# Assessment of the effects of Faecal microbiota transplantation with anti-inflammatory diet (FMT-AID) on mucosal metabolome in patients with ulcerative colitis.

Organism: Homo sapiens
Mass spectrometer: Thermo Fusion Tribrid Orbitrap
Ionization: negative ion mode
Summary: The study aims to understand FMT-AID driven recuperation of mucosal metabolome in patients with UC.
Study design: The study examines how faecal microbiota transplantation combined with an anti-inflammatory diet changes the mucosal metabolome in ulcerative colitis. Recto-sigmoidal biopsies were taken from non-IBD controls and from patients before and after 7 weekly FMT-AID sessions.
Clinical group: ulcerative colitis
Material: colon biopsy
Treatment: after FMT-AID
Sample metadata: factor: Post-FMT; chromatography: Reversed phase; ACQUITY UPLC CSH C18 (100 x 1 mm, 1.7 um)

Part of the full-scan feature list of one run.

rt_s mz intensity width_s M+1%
792 301.827 1.5e4 40 -
793 414.790 1.0e4 33 -
795 171.832 2.6e4 21 -
795 319.810 1.2e4 40 -
795 567.054 1.1e4 18 -
795 143.884 1.0e4 14 -
797 123.902 1.2e4 37 -
799 478.058 1.1e4 23 -
804 201.113 1.4e4 19 -
806 159.103 1.3e4 45 -
806 193.035 1.3e4 56 -
806 147.030 1.2e4 30 -
807 156.030 1.2e4 35 -
809 149.065 1.1e4 33 -
811 116.930 5.4e4 10 -
811 325.185 4.0e4 10 -
811 311.169 3.6e4 10 -
811 421.254 2.0e4 10 -
811 194.046 1.5e4 28 -
811 297.244 1.4e4 16 -
811 344.979 1.2e4 16 -
811 311.223 1.2e4 14 -
811 153.019 1.1e4 17 -
811 271.228 1.1e4 16 -
813 139.003 1.1e4 17 -
814 141.019 1.1e4 26 -
816 110.025 1.1e4 21 -
816 209.067 1.1e4 42 -
818 177.040 1.1e4 33 -
823 105.019 1.3e4 42 -
823 554.834 1.1e4 14 -
823 225.846 1.1e4 7 -
825 96.962 1.5e4 16 -
825 227.879 1.1e4 23 -
825 102.933 1.0e4 38 -
